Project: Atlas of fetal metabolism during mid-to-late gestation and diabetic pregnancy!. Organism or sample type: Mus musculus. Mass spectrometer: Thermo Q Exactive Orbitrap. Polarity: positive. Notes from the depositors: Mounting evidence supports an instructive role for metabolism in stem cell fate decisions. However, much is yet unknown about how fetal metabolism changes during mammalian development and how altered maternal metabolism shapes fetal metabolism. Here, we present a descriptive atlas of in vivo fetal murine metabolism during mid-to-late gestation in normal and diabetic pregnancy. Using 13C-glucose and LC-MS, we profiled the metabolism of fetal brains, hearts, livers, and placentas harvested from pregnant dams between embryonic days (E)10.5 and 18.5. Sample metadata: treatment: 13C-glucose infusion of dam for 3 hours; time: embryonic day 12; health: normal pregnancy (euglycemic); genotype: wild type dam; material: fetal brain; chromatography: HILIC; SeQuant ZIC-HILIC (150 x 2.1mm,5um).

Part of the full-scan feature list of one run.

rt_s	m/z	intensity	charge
1165	212.058	3.9e4	-
1165	183.137	5.7e3	-
1165	569.709	5.5e3	-
1165	134.080	5.4e3	-
1169	619.687	7.0e3	-
1169	189.122	4.9e3	-
1172	250.039	8.3e3	-
1172	220.176	6.5e3	-
1172	118.072	5.9e3	-
1172	113.071	4.9e3	-
1172	116.107	4.7e3	-
1172	187.107	4.6e3	-
1172	213.184	4.5e3	-
1175	336.809	2.1e4	-
1175	418.754	1.2e4	-
1175	150.026	6.1e3	-
1175	500.699	5.8e3	-
1175	280.843	5.7e3	-
1175	206.102	5.7e3	-
1179	250.008	6.5e3	-
1179	228.884	6.0e3	-
1179	256.861	5.4e3	-
1179	198.006	5.4e3	-
1179	151.086	4.9e3	-
1179	188.024	4.7e3	-
1182	212.130	4.5e4	-
1182	254.864	2.7e4	-
1182	372.776	1.5e4	-
1182	332.787	1.3e4	-
1182	454.722	1.1e4	-
1182	520.691	9.2e3	-
1182	536.665	8.3e3	-
1182	292.829	8.2e3	-
1182	374.773	7.7e3	-
1182	456.719	6.3e3	-
1182	252.840	5.3e3	-
1182	176.127	4.5e3	-
1186	234.864	3.2e4	-
1186	290.830	2.0e4	-
1186	236.862	1.2e4	-
1186	332.840	1.1e4	-
1186	402.780	7.2e3	-
1186	376.801	6.4e3	-
1186	212.121	6.3e3	-
1186	250.806	5.4e3	-
1186	181.121	4.6e3	-
1189	194.876	2.7e4	-
1189	250.842	2.4e4	-
1189	356.802	1.7e4	-
1189	320.835	1.4e4	-
1189	438.748	1.3e4	-
1189	212.851	1.2e4	-
1189	154.917	9.4e3	-
1189	358.800	6.9e3	-
1189	504.718	5.7e3	-
1189	227.199	4.7e3	-
1193	152.919	3.3e4	-
1193	274.857	2.3e4	-
1193	238.890	2.1e4	-
1193	316.814	1.4e4	-
1193	250.895	1.2e4	-
1193	174.895	1.1e4	-
1193	422.774	1.1e4	-
1193	212.053	1.1e4	-
1193	410.817	9.4e3	-
1193	276.855	8.4e3	-
1193	440.745	6.7e3	-
1196	218.890	4.1e4	1
1196	196.877	1.3e4	-
1196	235.956	1.0e4	-
1196	244.882	9.9e3	-
1196	316.866	9.1e3	-
1196	212.940	8.2e3	-
1196	372.861	7.1e3	-
1196	428.820	7.0e3	-
1196	212.911	6.8e3	-
1196	294.884	6.6e3	-
1196	328.872	5.6e3	-
1200	266.864	2.7e4	-
1200	156.945	2.5e4	-
1200	234.869	2.4e4	-
1200	142.026	2.3e4	-
1200	258.883	2.0e4	-
1200	146.925	1.9e4	-
1200	289.932	1.7e4	-
1200	212.116	1.5e4	-
1200	300.840	1.3e4	-
1200	394.844	1.2e4	-
1200	328.864	1.2e4	-
1200	200.934	8.7e3	-
1200	244.924	7.4e3	-
1200	371.987	7.2e3	-
1200	278.911	6.7e3	-
1200	406.799	6.4e3	-
1200	169.085	5.3e3	-
1200	182.948	4.7e3	-
1203	209.068	7.5e4	1
1203	184.919	5.6e4	-
1203	178.902	2.4e4	-
1203	272.031	2.0e4	-
1203	212.178	1.7e4	-
1203	222.916	1.6e4	-
1203	158.921	1.3e4	-
1203	234.921	1.3e4	-
1203	211.956	1.2e4	-
1203	219.928	1.2e4	-
1203	228.006	9.8e3	-
1203	290.916	9.6e3	-
1203	350.846	6.7e3	-
1203	454.810	6.4e3	-
1203	196.937	6.4e3	-
1203	266.906	6.1e3	-
1203	152.923	5.7e3	-
1203	300.892	5.4e3	-
1203	221.073	5.0e3	-
1203	118.082	4.3e3	-
1207	202.917	3.9e4	1
1207	136.946	2.6e4	-
1207	212.080	2.0e4	-
1207	312.898	1.3e4	-
1207	250.890	1.2e4	-
1207	308.880	8.8e3	-
1207	390.875	8.6e3	-
1207	284.866	8.3e3	-
1207	367.909	8.1e3	-
1207	312.890	6.9e3	-
1207	113.071	5.2e3	-
1207	356.013	4.9e3	-
1207	187.107	4.4e3	-
1210	218.895	2.4e4	-
1210	242.909	1.9e4	-
1210	378.871	1.2e4	-
1210	356.888	1.1e4	-
1210	180.903	1.1e4	-
1210	144.042	6.9e3	-
1210	218.041	6.7e3	-
1214	114.055	8.7e3	-
1214	438.837	7.6e3	-
1214	434.865	6.6e3	-
1214	151.086	4.7e3	-
1214	155.069	4.4e3	-
1217	212.136	1.1e4	-
1217	288.194	4.8e3	-
1217	536.162	4.6e3	-
1221	187.132	5.0e3	-
1221	296.916	4.9e3	-
1221	208.190	4.5e3	-
1224	129.065	5.1e3	-
1224	201.159	5.0e3	-
1228	168.945	4.1e4	-
1228	212.104	4.1e4	-
1228	212.071	1.9e4	-
1228	216.159	6.4e3	-
1228	330.200	6.1e3	-
1228	180.101	6.0e3	-
1228	226.096	4.9e3	-
1228	223.979	4.4e3	-
1231	212.114	1.4e4	-
1231	234.917	9.4e3	-
1231	122.096	4.9e3	-
1231	400.878	4.6e3	-
1231	100.039	4.4e3	-
1235	180.963	7.5e3	-
1235	139.075	4.7e3	-
1235	220.924	4.5e3	-
1238	212.062	5.3e4	-
1238	212.012	2.1e4	-
1238	206.943	1.0e4	-
1238	292.906	8.0e3	-
1238	164.091	7.6e3	-
1238	250.932	5.9e3	-
1238	81.017	5.6e3	-
1238	118.050	5.4e3	-
1238	101.060	4.1e3	-
1242	198.961	1.1e4	-
1242	184.960	9.0e3	-
1242	422.862	7.8e3	-
1242	271.225	5.4e3	-
1242	270.179	4.8e3	-
1242	284.919	3.9e3	-
1245	164.929	1.5e4	-
1245	145.096	6.3e3	-
1245	112.075	5.1e3	-
1245	181.121	4.3e3	-
1245	335.156	4.2e3	-
1248	188.091	6.5e3	-
1248	358.886	6.0e3	-
1248	161.998	5.2e3	-
1248	171.087	4.5e3	-
1252	212.124	2.2e4	-
1252	268.892	1.1e4	-
1252	262.937	8.3e3	-
1252	340.039	5.4e3	-
1252	400.880	5.2e3	-
1252	192.159	5.0e3	-
1252	335.905	4.4e3	-
1252	213.063	4.4e3	-
1256	218.947	2.3e4	-
1256	406.885	7.3e3	-
1256	445.162	6.8e3	-
